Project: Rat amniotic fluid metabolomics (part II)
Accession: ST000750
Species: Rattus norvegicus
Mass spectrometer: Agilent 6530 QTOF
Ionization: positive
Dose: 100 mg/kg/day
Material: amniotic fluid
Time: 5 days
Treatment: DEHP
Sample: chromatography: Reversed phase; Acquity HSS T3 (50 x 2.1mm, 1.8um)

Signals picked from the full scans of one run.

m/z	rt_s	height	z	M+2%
782.432	37	2.4e3	-	-
670.705	37	2.4e3	-	-
784.432	37	2.1e3	-	-
906.544	37	1.8e3	-	-
496.822	38	8.2e3	-	-
76.057	38	5.0e3	-	-
322.942	38	2.6e3	-	-
846.594	38	1.9e3	-	-
223.071	38	7.2e3	-	-
145.027	38	2.8e3	-	-
211.994	39	2.7e3	-	-
225.108	39	2.7e3	-	-
129.044	39	2.2e3	-	-
155.034	39	5.9e3	-	-
361.140	39	4.3e3	-	-
375.130	39	4.2e3	-	-
412.982	39	2.2e3	-	-
360.240	40	9.4e3	-	-
387.156	40	8.9e3	-	-
317.223	40	4.7e3	-	-
286.192	40	3.8e3	-	-
367.131	40	3.3e3	-	-
253.951	40	3.0e3	-	-
252.060	40	2.9e3	-	-
195.051	40	2.6e3	-	-
465.150	40	2.4e3	-	-
427.077	40	2.1e3	-	-
401.171	40	3.0e3	-	-
371.177	40	2.8e3	-	-
372.198	40	2.4e3	-	-
194.024	41	2.5e3	-	-
288.023	41	2.1e3	-	-
455.990	42	2.3e3	1	-
376.056	43	6.7e3	-	-
129.014	43	5.8e3	-	-
310.110	43	5.8e3	-	-
198.031	43	4.6e3	-	-
292.193	43	2.3e3	-	-
128.065	43	2.0e3	-	-
169.051	43	7.0e3	-	-
665.013	43	5.7e3	-	-
686.994	43	5.3e3	-	-
173.033	43	4.4e3	-	-
176.111	43	4.2e3	-	-
643.029	43	3.4e3	-	-
79.014	43	3.1e3	-	-
901.003	43	2.9e3	-	-
383.102	43	2.7e3	-	-
730.959	43	2.6e3	-	-
466.972	43	2.4e3	-	-
338.914	43	2.4e3	-	-
274.945	43	2.3e3	-	-
552.924	43	2.3e3	-	-
119.008	43	2.2e3	-	-
230.982	44	7.4e3	-	-
316.935	44	6.9e3	-	-
252.964	44	5.7e3	-	-
237.998	44	4.7e3	-	-
494.962	44	4.4e3	-	-
439.039	44	4.0e3	-	-
79.017	44	3.1e3	-	-
407.035	44	2.0e3	-	-
408.030	45	2.5e3	-	-
119.014	45	2.0e3	-	-
284.019	46	2.9e3	-	-
306.001	46	2.2e3	-	-
262.037	46	2.0e3	-	-
148.982	46	3.3e3	-	-
76.997	46	2.4e3	-	-
156.074	47	6.2e3	-	-
265.020	47	1.9e3	-	-
229.118	47	3.5e3	-	-
187.057	48	8.9e3	-	-
249.111	48	4.0e3	-	-
247.020	48	3.3e3	-	-
211.993	48	1.8e3	-	-
168.028	48	7.8e3	-	-
153.055	48	2.8e3	-	-
251.979	48	2.4e3	-	-
164.920	48	2.1e3	-	-
190.012	48	1.8e3	-	-
128.985	49	2.8e3	-	-
233.982	49	6.4e3	-	-
113.026	49	2.4e3	-	-
167.089	49	1.9e3	-	-
244.088	50	6.3e3	-	-
170.019	50	5.2e3	-	-
286.029	50	2.0e3	-	-
151.169	50	1.9e3	-	-
266.073	50	6.1e3	-	-
345.047	50	3.5e3	-	-
190.080	50	3.2e3	-	-
245.184	51	4.4e3	-	-
247.130	51	4.0e3	-	-
129.517	51	3.3e3	-	-
142.938	51	3.0e3	-	-
297.040	51	2.9e3	-	-
173.087	51	2.8e3	-	-
154.054	51	2.4e3	-	-
382.999	51	2.3e3	-	-
228.091	51	2.2e3	-	-
303.056	51	9.3e3	-	-
325.039	51	7.6e3	1	-
162.050	51	7.0e3	1	-
281.075	51	6.2e3	-	-
264.041	51	3.1e3	-	-
149.022	51	2.4e3	-	-
426.083	51	2.4e3	-	-
209.991	51	2.3e3	-	-
90.054	51	2.3e3	-	-
304.044	51	2.2e3	-	-
246.068	51	2.0e3	-	-
271.993	51	1.9e3	-	-
348.062	51	1.8e3	-	-
91.019	52	4.9e3	-	-
219.095	52	4.3e3	-	-
115.050	52	3.1e3	-	-
313.073	52	2.8e3	-	-
258.028	52	2.8e3	-	-
402.153	52	2.1e3	-	-
285.076	52	2.0e3	-	-
214.009	52	6.9e3	-	-
170.077	52	3.0e3	-	-
57.057	52	2.5e3	-	-
217.067	53	7.2e3	-	-
217.125	53	4.6e3	-	-
377.070	53	1.8e3	-	-
146.025	53	4.6e3	-	-
193.033	53	1.9e3	-	-
211.104	54	5.9e3	-	-
205.055	54	3.9e3	-	-
186.105	54	2.5e3	-	-
344.059	54	2.0e3	-	-
146.075	54	1.9e3	-	-
267.058	54	4.1e3	-	-
74.023	54	3.7e3	-	-
203.139	54	3.6e3	-	-
131.086	54	3.6e3	-	-
358.110	54	2.0e3	-	-
186.108	55	2.9e3	-	-
348.067	55	2.0e3	-	-
475.153	55	6.8e3	1	-
453.172	55	6.3e3	-	-
473.139	55	2.5e3	-	-
126.049	55	2.3e3	-	-
367.153	55	1.9e3	-	-
228.095	56	7.8e3	-	-
477.169	56	6.7e3	1	-
385.206	56	5.6e3	1	-
168.063	56	4.6e3	-	-
266.048	56	4.4e3	-	-
405.170	56	3.3e3	-	-
196.071	56	2.2e3	-	-
241.150	56	1.9e3	-	-
315.225	56	8.3e3	1	-
174.034	56	2.5e3	-	-
216.205	56	2.4e3	-	-
309.051	57	2.2e3	-	-
188.101	57	2.1e3	-	-
153.053	57	6.8e3	-	-
233.985	57	5.2e3	-	-
288.119	57	3.6e3	-	-
213.034	57	3.3e3	-	-
369.076	57	2.1e3	-	-
397.079	57	1.8e3	-	-
220.033	58	4.6e3	-	-
247.139	58	3.1e3	-	-
169.087	58	2.6e3	-	-
486.169	58	2.5e3	-	-
273.105	58	2.5e3	-	-
185.986	58	2.1e3	-	-
550.147	58	1.8e3	1	-
205.052	58	8.3e3	-	-
110.011	58	7.3e3	-	-
220.036	58	5.6e3	-	-
305.097	58	4.6e3	-	-
128.987	58	4.1e3	-	-
327.081	58	3.4e3	-	-
247.137	58	2.9e3	-	-
206.050	58	2.4e3	-	-
278.037	58	2.3e3	-	-
302.119	58	2.2e3	-	-
61.010	58	1.9e3	-	-
241.005	58	1.9e3	-	-
137.074	59	9.3e3	-	-
170.013	59	8.7e3	-	-
219.018	59	7.9e3	-	-
343.160	59	4.1e3	-	-
310.065	59	3.0e3	-	-
176.119	59	2.7e3	-	-
195.066	59	1.9e3	-	-
123.043	59	9.6e3	-	-
170.011	59	8.5e3	-	-
147.040	59	7.2e3	-	-
169.041	59	5.7e3	-	-
282.119	59	5.6e3	1	-
262.125	59	3.4e3	-	-
176.029	59	3.4e3	-	-
299.108	59	3.0e3	-	-
167.057	59	2.4e3	-	-
206.041	59	2.1e3	-	-
156.076	60	5.0e3	-	-
155.045	60	2.7e3	-	-
335.977	60	2.5e3	-	-
114.055	60	6.8e3	-	-
262.128	60	3.2e3	-	-
236.997	61	9.5e3	-	-
116.103	61	7.9e3	-	-
229.153	61	4.2e3	-	-
230.989	61	4.0e3	-	-
58.065	61	3.8e3	-	-
321.015	61	3.6e3	-	-
113.504	61	2.9e3	-	-
161.008	61	2.8e3	-	-
138.050	61	2.5e3	-	-
412.057	61	2.4e3	-	-
429.026	61	2.3e3	-	-
604.080	61	2.2e3	-	-
318.118	61	6.3e3	1	-
136.507	61	5.9e3	-	-
139.002	61	2.9e3	-	-
423.007	61	2.8e3	-	-
140.985	61	2.3e3	-	-
127.501	61	2.2e3	-	-
272.007	62	2.5e3	-	-
211.114	62	1.8e3	-	-
249.050	62	3.0e3	-	-
255.136	63	7.3e3	-	-
249.053	63	3.7e3	-	-
168.027	63	3.7e3	-	-
186.108	63	3.6e3	-	-
247.015	63	2.0e3	-	-
138.054	64	2.2e3	-	-
186.111	64	3.2e3	-	-
198.075	64	2.9e3	-	-
90.502	64	2.5e3	-	-
101.021	64	1.8e3	-	-
162.996	64	1.8e3	-	-
156.985	65	3.9e3	-	-
198.007	65	3.0e3	-	-
145.033	65	2.2e3	-	-
136.179	65	2.2e3	-	-
226.060	65	3.8e3	-	-
86.059	65	2.9e3	-	-
338.053	65	2.1e3	-	-
331.131	67	3.7e3	-	-
143.030	67	2.4e3	-	-
174.032	67	2.6e3	-	-
167.068	68	2.5e3	-	-
188.053	68	3.7e3	-	-
70.505	70	1.8e3	-	-
214.003	71	5.1e3	-	-
149.025	71	2.5e3	-	-
229.975	71	2.0e3	-	-
111.531	71	4.1e3	-	-
259.093	71	3.8e3	-	-
125.528	71	2.1e3	-	-
82.013	71	1.8e3	-	-
137.535	71	1.8e3	-	-
255.133	72	8.3e3	1	-
168.012	72	3.1e3	-	-
145.037	72	2.4e3	-	-
191.022	72	4.8e3	-	-
105.015	72	2.5e3	-	-
269.158	73	1.9e3	-	-
142.957	74	2.1e3	-	-
177.948	74	2.0e3	-	-
90.054	75	4.6e3	-	-
170.014	75	2.9e3	-	-
148.098	75	2.3e3	-	-
97.969	75	2.0e3	-	-
144.988	75	1.9e3	-	-
114.055	75	5.2e3	-	-
158.963	75	2.5e3	-	-
174.993	76	3.4e3	-	-
158.002	76	3.3e3	-	-
317.996	76	2.1e3	-	-
153.039	77	5.2e3	-	-
169.058	77	3.3e3	-	-
172.976	78	4.3e3	-	-
167.012	78	1.9e3	-	-
202.117	78	2.2e3	-	-
221.090	78	2.1e3	-	-
126.979	78	1.9e3	-	-
499.069	79	4.5e3	1	-
231.142	79	4.3e3	-	-
169.055	79	2.4e3	-	-
324.072	79	1.8e3	-	-
582.175	80	6.2e3	1	9
363.153	80	6.0e3	1	-
206.100	80	5.5e3	-	-
266.033	80	4.4e3	-	-
385.138	80	3.7e3	-	-
188.125	80	2.3e3	-	-
156.979	80	2.3e3	-	-
223.087	80	1.9e3	-	-
119.048	80	8.9e3	-	-
220.036	80	5.8e3	1	11
170.090	80	2.9e3	-	-
401.100	80	2.6e3	-	-
338.056	80	2.3e3	1	-
267.055	81	3.7e3	-	-
213.122	81	2.8e3	-	-
226.054	81	2.5e3	-	-
171.063	82	3.2e3	-	-
267.059	83	4.2e3	-	-
113.036	83	3.0e3	-	-
262.037	83	1.9e3	-	-
264.095	83	5.6e3	-	-
242.113	83	4.2e3	-	-
221.092	83	2.7e3	-	-
247.050	86	3.6e3	-	-
160.096	86	2.6e3	-	-
124.030	86	2.4e3	-	-
138.053	86	2.5e3	-	-
175.021	86	2.4e3	-	-
149.017	86	1.8e3	-	-
189.007	87	5.4e3	-	-
201.567	87	2.5e3	-	-
241.154	88	5.4e3	-	-
307.046	88	2.4e3	-	-
203.052	89	5.0e3	-	-
305.102	89	2.5e3	-	-
194.115	89	2.2e3	-	-
169.061	89	2.0e3	-	-
147.075	89	4.3e3	-	-
399.112	90	6.3e3	-	-
216.054	90	8.5e3	-	-
176.066	90	7.4e3	-	-
186.112	90	5.9e3	1	-
454.220	90	5.2e3	1	-
285.178	90	4.1e3	-	-
448.210	91	3.1e3	-	-
447.203	91	2.8e3	-	-
329.143	91	2.5e3	-	-
469.185	91	1.9e3	-	-
166.073	91	3.9e3	-	-
188.053	91	3.0e3	-	-
476.202	91	2.3e3	-	-
470.192	91	2.1e3	-	-
301.144	92	6.8e3	-	-
155.087	92	4.5e3	-	-
385.129	92	2.0e3	-	-
231.084	92	3.9e3	-	-
421.095	93	3.1e3	-	-
280.093	94	2.8e3	-	-
112.050	94	2.1e3	-	-
258.109	94	2.4e3	-	-
347.149	95	3.8e3	-	-
438.254	95	2.0e3	-	-
291.071	95	7.0e3	1	-
251.064	95	2.8e3	-	-
232.028	95	1.8e3	-	-
228.085	96	3.9e3	-	-
431.212	96	3.6e3	-	-
142.945	96	2.3e3	-	-
206.104	96	2.4e3	-	-
405.190	97	3.6e3	-	-
274.095	97	3.1e3	-	-
247.049	97	2.9e3	-	-
306.132	97	2.5e3	-	-
184.030	97	2.5e3	-	-
249.053	97	2.2e3	-	-
142.999	97	2.1e3	-	-
146.081	98	7.3e3	-	-
278.126	98	3.5e3	-	-
249.056	98	2.2e3	-	-
300.115	98	2.0e3	-	-
273.069	98	1.8e3	-	-
218.139	99	8.6e3	1	-
128.071	99	4.5e3	-	-
129.065	99	2.3e3	-	-
183.149	100	2.2e3	-	-
145.046	100	2.2e3	-	-
169.023	101	2.5e3	-	-
80.948	101	2.5e3	-	-
231.002	101	2.3e3	-	-
126.039	102	8.9e3	-	-
147.111	102	5.2e3	-	-
176.051	102	5.1e3	-	-
85.015	102	5.0e3	-	-
203.067	102	2.8e3	-	-
299.092	102	2.4e3	-	-
129.060	102	1.8e3	-	-
130.070	102	5.9e3	-	-
144.064	103	2.5e3	-	-
194.117	103	6.3e3	-	-
177.949	106	2.2e3	-	-
269.103	107	6.7e3	-	-
221.092	108	5.7e3	1	43
186.058	108	2.2e3	-	-
115.039	108	6.9e3	-	-
141.102	108	3.5e3	-	-
100.040	108	2.4e3	-	-
144.988	108	2.0e3	-	-
173.042	109	6.8e3	-	-
136.044	109	4.8e3	-	-
151.059	109	3.7e3	-	-
191.024	109	1.9e3	-	-
147.075	110	2.9e3	-	-
